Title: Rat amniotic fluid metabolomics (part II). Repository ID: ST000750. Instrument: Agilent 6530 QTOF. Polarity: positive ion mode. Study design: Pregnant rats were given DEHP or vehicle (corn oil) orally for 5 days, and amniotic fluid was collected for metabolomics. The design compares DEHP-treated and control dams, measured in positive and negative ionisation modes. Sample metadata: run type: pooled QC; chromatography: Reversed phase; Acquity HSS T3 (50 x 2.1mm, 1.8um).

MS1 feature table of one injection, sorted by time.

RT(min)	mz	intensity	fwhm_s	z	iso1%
22.91	384.210	4.6e3	3	-	-
22.91	71.086	3.7e3	4	-	-
22.91	161.109	3.6e3	3	-	-
22.91	283.264	3.5e3	3	-	-
22.91	182.123	3.4e3	3	-	-
22.91	325.210	3.2e3	3	-	-
22.91	625.456	3.1e3	2	-	-
22.91	615.459	2.0e3	4	-	-
22.91	897.715	1.9e3	9	-	-
22.92	199.135	7.0e3	3	-	-
22.92	317.248	5.9e3	3	-	-
22.92	195.145	4.6e3	3	-	-
22.92	161.607	3.5e3	3	-	-
22.92	219.649	3.4e3	3	-	-
22.92	451.168	3.2e3	5	-	-
22.92	667.506	2.1e3	4	-	-
22.92	643.441	2.1e3	4	-	-
22.92	355.368	2.0e3	4	-	-
22.93	174.633	9.8e3	5	2	26
22.93	175.131	2.5e3	4	-	-
22.93	200.135	2.2e3	5	-	-
22.94	293.247	7.0e3	3	-	-
22.94	166.101	4.9e3	3	-	-
22.94	178.949	1.9e3	3	-	-
22.95	349.273	9.9e3	6	-	-
22.95	411.237	5.6e3	5	1	34
22.95	592.489	3.3e3	4	-	-
22.95	310.212	3.2e3	5	-	-
22.95	565.409	2.9e3	4	-	-
22.95	307.255	2.2e3	6	-	-
22.95	370.212	1.9e3	5	-	-
22.96	147.954	5.4e3	50	-	-
22.97	465.371	4.6e3	10	1	43
22.97	135.926	4.1e3	23	-	-
22.97	203.054	2.2e3	4	-	-
22.97	221.149	1.9e3	6	-	-
22.98	174.957	1.0e4	49	-	-
22.98	176.953	7.3e3	33	-	-
22.98	133.930	6.3e3	23	-	-
22.98	267.267	5.2e3	43	-	-
22.98	505.242	3.4e3	5	2	47
22.98	127.956	7.5e3	15	-	-
22.98	127.980	5.1e3	15	-	-
22.98	286.254	4.1e3	3	-	-
22.98	917.712	2.9e3	21	-	-
22.98	178.951	2.0e3	16	-	-
22.99	379.285	6.1e3	7	-	-
22.99	175.623	4.1e3	6	-	-
22.99	672.436	3.6e3	3	2	67
22.99	457.325	2.2e3	8	-	-
22.99	694.450	2.2e3	2	-	-
22.99	495.347	1.9e3	7	-	-
23.00	628.410	5.7e3	3	2	65
23.00	650.425	4.6e3	3	2	72
23.00	182.972	4.0e3	26	-	-
23.00	128.982	2.3e3	11	-	-
23.01	420.281	1.0e4	3	-	-
23.01	381.384	9.8e3	3	1	33
23.01	374.284	8.5e3	4	1	32
23.01	584.383	7.8e3	3	2	62
23.01	606.397	7.0e3	3	2	76
23.01	367.368	6.1e3	4	-	-
23.01	438.255	4.3e3	3	-	-
23.01	431.252	3.8e3	3	-	-
23.01	208.153	3.6e3	3	-	-
23.01	367.199	2.9e3	2	-	-
23.01	421.290	2.8e3	3	-	-
23.01	637.383	2.6e3	3	-	-
23.01	368.367	2.2e3	2	-	-
23.01	155.128	2.0e3	40	-	-
23.01	97.968	2.0e3	4	-	-
23.02	562.369	8.6e3	3	2	56
23.02	540.358	8.4e3	3	2	60
23.02	347.228	6.6e3	4	-	-
23.02	144.976	4.8e3	18	-	-
23.02	593.359	3.1e3	3	2	53
23.02	571.346	2.9e3	3	2	70
23.02	174.117	2.3e3	3	-	-
23.02	485.346	2.0e3	4	-	-
23.03	496.332	8.5e3	3	2	59
23.03	518.344	8.4e3	3	2	66
23.03	154.102	6.5e3	4	-	-
23.03	527.318	3.6e3	3	2	46
23.03	549.332	3.6e3	3	2	64
23.03	64.016	2.7e3	11	-	-
23.03	214.985	2.4e3	42	-	-
23.03	361.314	2.3e3	6	-	-
23.03	282.277	2.0e3	12	-	-
23.04	474.318	7.1e3	3	1	20
23.04	430.293	3.2e3	4	-	-
23.04	220.648	3.1e3	18	-	-
23.04	452.805	2.6e3	2	-	-
23.04	881.617	2.1e3	3	1	57
23.04	337.112	1.9e3	4	-	-
23.05	463.348	4.9e3	6	-	-
23.05	439.313	3.5e3	3	1	32
23.05	463.762	2.7e3	20	-	-
23.05	793.569	2.7e3	2	1	37
23.05	837.592	2.3e3	2	-	-
23.05	117.955	2.0e3	13	-	-
23.06	188.918	4.4e3	22	-	-
23.06	146.958	3.2e3	15	-	-
23.06	749.540	2.8e3	3	-	-
23.07	381.221	9.5e3	3	-	-
23.07	397.241	7.5e3	3	-	-
23.07	346.308	5.9e3	3	-	-
23.07	311.236	5.8e3	3	-	-
23.07	324.326	3.7e3	3	-	-
23.07	256.088	2.7e3	3	-	-
23.07	661.483	2.6e3	3	-	-
23.07	221.148	2.3e3	9	-	-
23.08	803.544	6.6e3	3	1	54
23.08	74.097	5.9e3	4	-	-
23.08	493.219	3.9e3	2	-	-
23.08	256.145	3.4e3	3	-	-
23.08	617.464	3.2e3	5	1	45
23.08	573.437	2.9e3	4	-	-
23.08	71.086	2.6e3	4	-	-
23.08	199.126	2.5e3	4	-	-
23.08	422.326	2.2e3	3	-	-
23.08	335.249	2.0e3	3	-	-
23.08	57.070	1.9e3	7	-	-
23.08	464.370	3.6e3	3	-	-
23.08	485.378	3.3e3	2	-	-
23.08	529.407	3.1e3	3	1	36
23.09	158.996	2.5e3	26	-	-
23.10	925.513	5.4e3	31	1	58
23.11	181.111	6.7e3	3	-	-
23.11	497.366	5.3e3	2	2	73
23.11	231.090	5.1e3	4	-	-
23.11	269.228	4.4e3	4	-	-
23.11	235.170	3.5e3	2	-	-
23.11	627.532	3.5e3	23	1	59
23.11	622.387	3.0e3	3	2	101
23.11	454.336	2.5e3	15	-	-
23.11	340.234	2.4e3	3	-	-
23.11	359.764	2.1e3	3	-	-
23.12	909.547	3.8e3	27	1	62
23.12	211.932	2.0e3	12	-	-
23.13	239.151	2.0e3	3	-	-
23.13	326.236	9.7e3	2	-	-
23.13	463.262	4.8e3	8	1	29
23.13	505.237	3.3e3	5	-	-
23.14	453.334	7.1e3	43	-	-
23.14	314.238	6.8e3	2	-	-
23.14	373.241	3.0e3	5	-	-
23.14	317.246	2.8e3	4	-	-
23.14	485.358	2.7e3	4	1	33
23.14	469.361	2.2e3	4	-	-
23.15	221.147	2.0e3	5	-	-
23.17	483.349	9.8e3	3	-	-
23.17	439.279	4.3e3	3	-	-
23.17	945.752	3.4e3	6	-	-
23.17	453.184	3.3e3	4	-	-
23.17	368.242	3.0e3	3	-	-
23.17	343.738	2.7e3	3	-	-
23.17	380.297	2.7e3	4	-	-
23.17	937.581	2.4e3	3	-	-
23.17	307.255	2.3e3	3	-	-
23.18	369.233	1.1e4	3	1	25
23.18	629.480	1.0e4	2	1	40
23.18	427.251	9.3e3	3	1	20
23.18	127.956	7.6e3	12	-	-
23.18	203.143	5.6e3	4	-	-
23.18	465.369	5.6e3	5	1	33
23.18	391.214	5.4e3	5	-	-
23.18	647.454	5.2e3	3	1	45
23.18	355.253	4.8e3	3	-	-
23.18	434.212	4.1e3	3	-	-
23.18	162.118	3.8e3	4	-	-
23.18	380.226	3.7e3	3	-	-
23.18	381.197	3.1e3	3	-	-
23.18	224.606	3.0e3	4	-	-
23.18	327.220	3.0e3	3	-	-
23.18	448.277	2.9e3	3	-	-
23.18	672.482	2.5e3	2	-	-
23.18	624.372	2.3e3	3	-	-
23.18	440.185	2.3e3	4	-	-
23.18	411.250	2.2e3	4	-	-
23.18	683.505	2.2e3	5	-	-
23.18	386.226	2.2e3	2	-	-
23.18	693.513	2.0e3	4	-	-
23.18	390.335	4.3e3	3	-	-
23.18	444.254	4.0e3	4	1	47
23.18	211.608	3.7e3	4	-	-
23.18	162.116	3.7e3	3	-	-
23.18	681.429	2.6e3	3	-	-
23.18	631.402	2.5e3	4	-	-
23.18	501.385	2.3e3	6	-	-
23.18	440.277	2.0e3	3	-	-
23.18	797.660	1.9e3	5	1	55
23.19	849.695	8.6e3	5	1	60
23.19	851.709	7.6e3	5	-	-
23.19	907.769	3.7e3	6	1	64
23.19	879.733	3.3e3	6	-	-
23.19	946.754	2.5e3	6	-	-
23.19	927.739	2.0e3	6	1	72
23.20	463.317	5.7e3	2	-	-
23.20	127.979	5.4e3	5	-	-
23.20	847.679	2.1e3	4	1	57
